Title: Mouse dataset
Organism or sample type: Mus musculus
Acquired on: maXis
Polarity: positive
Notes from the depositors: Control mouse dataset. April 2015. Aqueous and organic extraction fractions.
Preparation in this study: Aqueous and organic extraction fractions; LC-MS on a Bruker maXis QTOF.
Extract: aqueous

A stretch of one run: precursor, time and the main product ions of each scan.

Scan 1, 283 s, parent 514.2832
110.071 59
120.082 28
129.102 42
159.090 29
173.128 50
185.095 30
187.107 56
191.085 26
201.122 100
213.089 87
215.102 37
229.117 43
244.166 25
301.185 34
344.143 36
407.166 29
427.185 24
443.214 27

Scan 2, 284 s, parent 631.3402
110.070 59
129.102 41
130.065 34
136.076 56
143.081 26
157.133 100
158.136 26
159.076 39
173.088 38
173.128 32
175.118 32
185.129 38
197.127 28
201.086 35
201.124 53
230.113 32
300.153 29
588.341 42

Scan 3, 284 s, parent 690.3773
120.080 100
129.102 59
136.076 38
183.149 67
187.105 34
200.139 44
201.123 54
226.118 34
226.156 33
244.165 95
270.150 31
277.114 55
301.156 33
316.165 49
364.147 38
462.240 34
561.309 49
690.380 39

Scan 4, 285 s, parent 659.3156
110.073 19
120.079 41
129.101 39
136.075 100
137.079 22
147.113 25
157.131 21
159.088 39
167.086 16
173.129 17
183.149 24
201.122 21
227.103 22
232.136 27
240.135 19
241.108 21
258.142 29
398.723 25

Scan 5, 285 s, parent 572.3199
110.071 31
120.080 43
129.065 29
129.101 38
147.079 30
157.133 61
185.127 100
201.122 49
212.099 29
214.114 35
243.133 57
255.142 53
272.173 30
298.210 36
342.199 34
345.161 40
516.289 94
517.296 36

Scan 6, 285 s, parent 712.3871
110.070 90
120.081 53
129.102 78
136.075 61
157.134 85
169.094 44
185.130 44
201.123 52
251.146 49
292.137 100
293.141 47
300.193 87
377.226 52
386.237 47
405.224 71
503.258 44
504.264 53
712.393 53

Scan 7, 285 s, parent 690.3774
110.071 47
120.080 94
129.103 53
147.111 33
159.092 27
169.099 28
173.127 39
187.107 45
200.136 29
201.122 27
207.115 39
215.138 53
244.166 100
249.119 33
277.119 28
364.147 27
561.306 31
690.383 85

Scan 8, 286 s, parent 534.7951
110.072 69
120.080 33
129.103 66
157.133 100
159.089 39
185.128 38
187.142 40
204.134 35
217.133 46
226.081 42
245.128 40
251.154 34
261.155 67
292.138 87
372.184 79
377.230 36
405.221 57
503.255 48

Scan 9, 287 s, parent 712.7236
110.071 56
129.101 56
157.134 74
169.096 45
187.144 58
213.087 35
217.133 52
261.155 43
263.139 48
292.140 100
293.143 35
300.189 47
372.187 37
396.221 42
405.225 45
631.312 40
651.015 31
651.352 32

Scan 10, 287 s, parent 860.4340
120.079 33
129.101 46
187.105 41
200.138 42
201.124 52
213.088 47
215.138 36
284.130 35
426.198 47
487.250 69
488.255 43
577.783 100
578.289 70
578.788 33
616.299 35
663.841 39
812.413 38
843.433 32

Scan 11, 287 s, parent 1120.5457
101.069 11
212.102 14
251.102 17
287.136 11
380.142 25
398.168 28
467.229 14
480.219 11
497.232 20
551.223 12
582.320 14
628.329 100
629.327 28
678.367 11
741.415 15
891.395 17
892.398 12
1120.553 48

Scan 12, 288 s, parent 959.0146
136.075 49
211.142 20
223.105 21
226.154 20
244.166 100
245.168 36
336.117 34
337.122 19
430.224 22
444.143 20
458.294 24
480.163 37
498.322 16
565.266 25
593.260 20
689.286 19
887.523 30
959.025 53

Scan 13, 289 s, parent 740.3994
120.080 93
136.077 87
171.111 85
175.119 86
187.069 29
211.145 29
217.118 60
230.114 23
274.186 47
300.156 100
387.271 71
463.219 26
500.353 42
571.389 51
591.321 27
685.434 41
686.432 25
740.393 53

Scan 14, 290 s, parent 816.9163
129.100 13
187.141 11
189.067 11
198.087 17
216.097 17
244.166 53
245.166 12
359.141 13
386.148 18
404.156 23
470.258 100
471.259 21
472.224 11
489.245 15
499.231 22
500.227 11
517.240 21
548.269 10

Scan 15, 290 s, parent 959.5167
129.102 19
136.076 38
244.164 100
251.103 17
325.188 19
336.120 19
365.144 15
423.154 15
458.296 19
462.157 22
480.173 18
593.260 32
594.250 15
650.280 20
707.295 20
887.511 31
956.538 16
959.511 71

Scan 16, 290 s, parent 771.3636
120.080 37
127.086 16
129.102 29
136.076 18
155.082 70
173.092 28
175.119 20
199.179 35
201.085 19
215.134 17
227.174 26
302.148 50
405.191 21
423.235 17
652.303 30
658.277 100
658.781 63
659.281 56

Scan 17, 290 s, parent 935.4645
129.104 82
136.074 35
173.127 31
185.104 31
201.122 75
215.143 36
286.140 33
316.151 88
488.199 36
504.202 40
515.243 34
532.200 32
602.294 33
725.392 35
732.324 100
733.316 32
845.415 44
927.000 40

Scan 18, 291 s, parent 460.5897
120.081 100
121.085 12
129.102 40
130.085 9
147.112 11
162.090 10
207.112 71
208.116 13
215.139 18
226.119 15
233.164 13
235.106 23
244.129 14
244.165 25
249.123 17
261.160 11
277.117 10
297.153 10

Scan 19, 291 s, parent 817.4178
198.085 19
215.139 12
216.097 15
244.164 81
245.167 14
311.170 13
336.117 12
386.149 31
404.159 23
470.260 100
471.257 15
489.249 12
499.232 21
500.232 18
517.236 12
569.325 16
598.305 12
616.307 12

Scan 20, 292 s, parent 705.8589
101.073 41
120.081 37
129.102 65
136.075 100
147.112 50
155.082 45
169.133 43
171.113 55
199.108 61
200.139 38
201.123 52
215.139 80
227.103 63
247.107 39
284.123 41
312.156 52
401.173 40
597.293 39

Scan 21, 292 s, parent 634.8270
110.069 27
120.081 55
129.102 39
136.075 100
157.096 28
183.112 30
200.137 64
203.102 97
216.099 28
226.154 27
228.133 33
231.096 59
244.091 29
244.163 55
290.112 28
345.137 61
599.194 27
622.322 28

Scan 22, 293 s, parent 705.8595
127.086 42
129.103 100
136.075 64
155.083 50
200.104 37
201.123 77
215.137 88
227.102 36
229.117 41
284.124 44
292.167 39
312.155 75
356.154 40
369.175 42
383.164 42
384.154 39
401.180 75
695.313 36

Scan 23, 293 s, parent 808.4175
129.101 29
136.075 43
157.132 48
169.131 23
175.120 37
185.128 100
185.161 25
231.094 39
244.094 25
298.213 60
300.151 23
328.185 48
330.164 23
361.217 37
397.276 22
512.303 23
513.306 28
754.427 28

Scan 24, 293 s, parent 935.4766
129.102 37
138.057 16
201.122 15
228.131 22
230.075 15
235.119 15
315.174 21
316.163 15
341.177 16
344.161 16
360.140 16
513.763 15
619.242 17
891.961 14
924.999 20
927.470 16
929.198 17
935.481 100

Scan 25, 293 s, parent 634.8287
120.079 99
129.102 71
136.077 92
140.068 53
147.109 51
173.128 50
185.090 49
200.138 66
203.101 100
215.139 75
228.134 44
231.098 69
233.166 41
244.162 66
277.114 40
290.114 41
308.128 43
345.138 89

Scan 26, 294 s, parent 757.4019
110.070 22
129.101 33
136.075 23
173.053 22
174.058 47
187.068 21
258.142 22
286.145 23
289.080 34
346.105 100
347.112 24
397.207 20
431.197 27
459.192 60
478.771 21
479.278 24
558.264 36
757.404 55

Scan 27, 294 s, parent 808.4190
120.080 29
129.101 41
136.076 29
157.133 47
185.127 95
186.128 23
201.122 22
213.159 29
242.113 20
244.089 20
261.158 31
298.210 100
299.212 30
328.184 54
330.170 21
361.217 28
397.278 21
641.338 23

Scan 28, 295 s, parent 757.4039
110.070 18
120.080 21
129.103 27
136.072 19
174.059 37
175.117 22
201.120 20
213.087 17
240.134 20
258.144 16
289.084 48
346.105 100
347.111 16
431.195 35
459.190 52
460.189 18
478.780 18
757.398 21

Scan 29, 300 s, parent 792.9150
126.021 72
148.003 16
337.251 42
355.262 30
462.266 95
463.268 31
464.269 15
480.274 100
481.283 44
482.282 19
500.212 96
501.216 34
502.258 21
518.222 63
519.227 17
520.263 23
536.235 36
538.277 44

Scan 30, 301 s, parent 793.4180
126.021 46
148.004 13
337.250 29
338.252 13
355.261 24
462.264 54
463.272 25
464.268 13
480.276 100
481.279 27
500.213 57
501.214 25
502.253 19
518.225 47
519.231 14
520.269 14
536.237 36
538.282 43

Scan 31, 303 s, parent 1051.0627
126.022 13
148.002 10
337.251 12
355.260 8
462.267 37
463.272 10
480.276 78
481.278 25
482.281 8
498.287 9
500.211 7
502.257 17
503.255 7
520.268 22
538.279 100
539.280 23
997.494 18
998.492 9

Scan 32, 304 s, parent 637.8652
126.023 18
129.103 14
158.093 13
171.147 15
175.118 15
185.167 13
199.145 13
199.180 78
213.156 20
227.175 100
228.173 14
235.145 16
263.145 16
284.140 14
287.151 14
326.243 31
404.218 15
425.307 14

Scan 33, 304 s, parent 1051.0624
126.023 7
148.002 6
337.254 7
355.264 7
462.268 34
463.269 8
464.265 5
480.275 74
481.279 21
498.286 10
500.219 6
502.260 14
520.267 16
538.279 100
539.283 31
997.479 13
998.497 8
1015.490 9

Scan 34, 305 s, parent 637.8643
123.055 10
136.074 26
171.147 17
199.180 75
200.184 11
213.160 21
227.174 100
228.177 29
256.142 17
286.150 10
326.243 36
327.247 19
344.183 17
385.193 13
387.198 11
404.220 13
425.711 11
590.305 10

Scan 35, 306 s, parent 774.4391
126.022 29
161.132 6
208.063 4
319.238 10
337.251 30
338.252 6
355.262 21
356.265 8
450.266 5
462.266 62
463.270 20
464.266 8
480.276 100
481.278 33
482.278 11
498.287 11
499.290 5

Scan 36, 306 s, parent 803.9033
126.021 68
148.001 29
227.171 26
337.250 57
355.263 30
462.266 62
463.271 35
480.277 100
481.276 39
498.288 34
502.262 34
517.180 24
518.208 46
534.207 36
536.220 32
537.227 31
538.279 60
630.329 23

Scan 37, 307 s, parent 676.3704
120.079 28
126.022 23
169.133 30
174.058 27
175.118 22
195.116 20
215.140 35
233.127 68
261.123 18
262.130 22
312.153 22
326.166 24
337.249 21
346.105 20
354.214 38
358.171 22
362.172 30
676.370 100

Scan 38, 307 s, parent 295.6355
100.904 13
135.116 13
147.113 11
163.968 100
181.978 93
182.982 12
187.168 10
199.990 34
200.872 12
204.972 12
205.975 11
215.129 19
222.985 22
246.018 17
251.108 10
252.197 12
253.192 11
270.204 10

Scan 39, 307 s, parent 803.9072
120.082 34
126.022 57
337.250 38
338.248 37
462.262 49
480.277 100
481.274 43
482.266 34
502.254 31
519.234 26
520.264 50
534.197 44
536.228 28
536.247 28
536.258 25
538.287 33
560.256 32
597.333 24

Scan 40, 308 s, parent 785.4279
126.022 27
148.004 39
335.234 25
411.249 35
460.245 19
462.265 48
463.265 16
478.261 30
480.277 75
481.280 18
496.272 38
502.258 30
518.247 27
520.264 29
536.262 100
537.267 37
538.278 57
539.278 29

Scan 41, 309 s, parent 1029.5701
126.022 8
335.236 16
336.240 5
337.250 6
353.246 8
460.251 27
461.254 9
462.266 20
478.262 55
479.266 16
480.276 52
481.277 15
496.272 100
497.275 24
498.280 14
514.282 51
515.285 15
516.289 8

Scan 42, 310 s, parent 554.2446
500.219 5
516.206 5
518.220 9
522.224 4
534.214 13
535.229 7
536.232 25
537.239 7
538.228 4
552.229 100
552.727 4
554.243 70

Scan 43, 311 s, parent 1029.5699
126.022 9
335.235 17
336.240 7
353.247 8
460.250 25
461.254 8
462.265 16
478.262 59
479.266 18
480.275 48
481.281 10
496.272 100
497.274 30
498.278 14
514.282 49
515.285 14
516.288 5

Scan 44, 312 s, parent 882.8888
120.079 27
126.021 34
130.050 27
158.043 25
201.093 28
333.134 24
388.097 99
389.095 30
496.270 40
501.184 91
502.184 32
572.218 95
573.218 28
643.255 100
644.241 27
696.272 39
756.352 28
811.298 38

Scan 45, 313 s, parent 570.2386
120.080 22
129.102 8
184.071 8
199.181 9
201.122 9
241.083 9
243.136 8
355.267 8
516.184 11
517.195 10
534.200 12
536.224 10
550.184 9
552.226 100
553.238 35
554.233 38
562.235 9
570.239 48

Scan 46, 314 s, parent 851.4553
129.100 53
148.002 59
216.092 50
226.118 62
227.103 48
244.128 63
356.145 83
357.171 51
469.227 49
478.262 48
496.268 57
500.273 68
500.771 48
532.781 100
541.286 64
541.787 85
542.288 70
626.842 58

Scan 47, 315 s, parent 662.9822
110.071 32
119.082 95
120.082 36
171.111 48
173.131 25
195.077 53
212.107 27
225.096 25
230.111 100
257.136 28
296.121 29
314.136 53
370.146 31
374.119 27
388.163 31
431.237 38
443.174 38
518.272 42

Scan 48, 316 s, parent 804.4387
129.103 13
157.097 11
173.129 11
185.087 11
199.108 11
201.120 11
217.117 100
286.130 11
335.237 14
401.205 39
411.245 12
413.240 17
478.254 13
480.271 14
496.270 14
536.275 21
570.273 12
712.339 14

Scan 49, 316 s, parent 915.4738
120.080 35
155.079 56
272.172 48
274.154 46
358.176 32
379.199 30
389.182 37
478.261 30
488.225 34
501.226 58
502.268 31
615.369 38
657.303 38
713.371 32
822.946 47
823.447 60
823.948 38
915.479 100

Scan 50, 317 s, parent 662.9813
110.071 64
119.081 96
120.081 71
136.076 44
171.112 53
195.075 63
217.080 50
225.098 54
230.114 100
245.075 44
261.160 44
294.181 49
314.136 72
374.119 47
431.238 84
443.177 78
518.269 51
572.217 74

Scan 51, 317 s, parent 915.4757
172.108 72
187.107 49
213.157 56
230.112 52
272.171 52
302.147 53
353.248 48
389.180 55
483.212 50
487.222 60
501.229 100
536.271 45
614.312 65
687.351 48
822.939 92
823.448 50
873.434 74
915.484 57

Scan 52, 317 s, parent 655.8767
120.078 41
136.076 46
153.101 59
158.089 41
159.090 49
169.132 45
175.117 69
197.127 79
201.107 85
213.158 43
229.100 100
342.181 49
425.253 70
471.227 40
554.206 43
572.217 56
606.340 42
655.876 46

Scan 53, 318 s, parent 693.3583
120.081 50
129.102 24
130.065 18
136.075 22
159.092 33
175.086 58
183.115 22
201.121 22
306.158 67
316.126 27
334.155 100
335.155 23
435.196 20
448.255 24
457.251 31
463.195 78
528.284 26
562.258 19

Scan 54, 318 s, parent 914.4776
230.113 41
272.173 46
302.149 51
379.208 42
387.182 44
478.265 41
496.279 50
501.231 100
586.317 41
614.314 98
615.330 40
615.368 49
656.381 54
713.386 69
786.399 39
816.415 78
822.942 52
873.435 50

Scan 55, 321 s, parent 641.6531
120.080 63
129.102 30
136.076 40
175.117 33
183.116 30
187.144 97
215.139 45
221.127 39
225.120 32
229.118 30
230.074 29
243.134 33
263.114 24
300.163 28
552.231 100
553.230 28
554.247 41
570.240 28

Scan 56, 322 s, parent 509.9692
120.082 99
126.020 47
129.067 38
129.103 86
191.116 32
197.129 38
199.178 45
211.110 37
215.139 87
226.087 38
235.143 32
244.088 63
270.143 35
316.149 35
335.236 100
353.243 91
356.222 49
357.178 54

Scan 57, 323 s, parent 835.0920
110.068 7
120.081 9
129.102 11
136.076 7
169.059 6
186.085 12
199.180 7
200.100 6
203.102 100
204.104 8
217.081 7
217.132 6
226.111 6
243.151 5
312.153 6
350.171 7
373.155 7
558.788 7

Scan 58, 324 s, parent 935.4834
120.082 64
136.074 63
147.113 39
173.128 68
217.135 47
218.147 54
227.172 49
235.138 63
402.235 100
404.236 43
489.267 43
782.427 41
804.386 83
805.377 63
811.423 50
917.468 41
933.447 45
935.484 54

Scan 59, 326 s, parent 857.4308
102.055 35
120.081 35
136.075 36
147.110 38
173.125 59
175.116 30
197.128 30
199.181 100
225.100 30
227.175 63
258.101 33
284.195 30
345.146 40
381.169 30
536.241 36
600.762 30
602.806 30
651.844 32

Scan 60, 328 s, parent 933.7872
120.081 43
129.106 42
159.087 34
173.129 100
217.130 40
304.121 24
446.207 30
480.276 25
536.278 26
574.263 24
630.324 25
659.318 30
660.310 25
660.822 24
676.321 26
732.338 31
782.880 24
904.425 36

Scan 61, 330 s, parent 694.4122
120.081 82
129.102 55
136.076 30
171.111 31
175.087 32
199.104 28
199.180 100
211.143 28
227.175 85
229.115 34
242.146 31
306.155 68
329.183 30
334.155 34
346.141 28
463.196 58
557.356 46
558.373 33

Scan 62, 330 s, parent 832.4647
129.103 17
136.076 20
169.133 56
197.127 75
198.132 22
201.122 19
223.107 96
251.102 100
310.210 79
364.185 31
365.188 17
520.202 21
560.306 26
650.876 50
651.380 43
673.392 26
674.393 16
707.921 16

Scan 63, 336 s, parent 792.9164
126.022 7
213.165 6
227.143 7
319.240 7
337.250 31
338.254 8
462.266 100
463.269 27
464.267 8
480.275 25
498.293 10
500.212 37
501.216 13
518.222 13
520.270 7
538.279 18
554.247 16
560.261 11

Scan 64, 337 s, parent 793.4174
126.022 10
227.144 8
319.239 9
337.251 34
338.255 15
462.266 100
463.269 32
464.269 10
480.276 25
481.277 10
500.214 42
501.216 12
518.224 11
520.269 10
536.234 7
538.280 22
554.246 24
560.260 11

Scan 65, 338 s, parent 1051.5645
337.251 16
413.262 9
462.267 82
463.269 26
464.266 12
480.277 39
481.281 11
498.286 23
499.291 6
500.213 9
502.261 6
516.296 11
520.268 15
538.279 100
539.280 20
540.283 6
560.261 8
1031.587 7

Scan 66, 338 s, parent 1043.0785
337.250 18
413.263 7
462.266 100
463.270 30
464.268 16
480.278 62
481.280 21
498.287 41
499.290 15
502.258 13
516.300 18
517.301 6
520.269 24
538.280 85
539.285 23
540.283 14
1031.589 16
1032.588 6

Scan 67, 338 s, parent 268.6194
105.068 97
141.067 66
143.108 46
155.081 46
157.100 42
169.098 44
181.978 63
182.100 44
197.059 42
199.995 46
212.147 47
213.166 43
215.068 67
234.144 60
235.996 100
241.198 43
243.065 98
253.999 47

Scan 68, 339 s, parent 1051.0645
337.252 18
413.268 9
462.265 96
463.269 32
464.269 10
480.278 46
481.278 19
484.248 9
498.286 35
499.291 9
500.212 12
502.255 9
516.295 12
520.271 26
538.278 100
539.282 27
961.472 12
1033.522 12

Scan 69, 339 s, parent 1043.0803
337.251 18
413.265 7
462.267 100
463.270 29
464.269 12
480.276 45
481.281 17
482.277 6
498.286 36
499.289 12
502.257 8
516.300 9
520.270 15
538.279 71
539.281 26
540.284 12
1031.588 9
1032.582 6

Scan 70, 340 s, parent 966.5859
129.103 46
173.128 36
183.113 38
201.118 33
244.164 56
296.199 61
314.210 42
337.250 39
385.241 58
462.266 100
470.332 33
480.274 48
513.301 38
524.281 41
569.396 45
623.340 31
726.398 50
966.583 63

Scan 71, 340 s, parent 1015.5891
126.023 4
208.065 4
337.251 14
338.255 10
462.267 100
463.269 34
464.271 15
480.276 46
481.279 10
482.283 4
498.286 31
499.290 6
516.297 12
538.275 11

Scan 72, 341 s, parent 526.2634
126.022 27
148.004 100
208.063 32
227.140 31
337.253 66
338.258 24
395.254 49
413.270 54
462.263 77
463.267 32
474.243 61
474.743 50
475.250 23
484.246 68
485.240 29
502.259 51
520.267 44
521.271 26

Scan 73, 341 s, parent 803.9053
187.107 10
215.101 14
319.241 9
337.253 28
338.254 10
362.170 11
462.266 100
463.268 26
480.275 25
481.279 9
484.244 8
500.211 9
518.185 13
520.270 10
535.194 7
538.281 12
554.247 12
560.261 11

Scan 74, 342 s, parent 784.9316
148.003 8
337.252 29
338.258 10
395.255 9
413.263 12
462.266 100
463.267 32
464.268 9
480.277 26
481.279 8
484.246 10
498.288 8
502.257 26
503.259 9
520.268 36
538.279 63
539.282 22
540.280 9
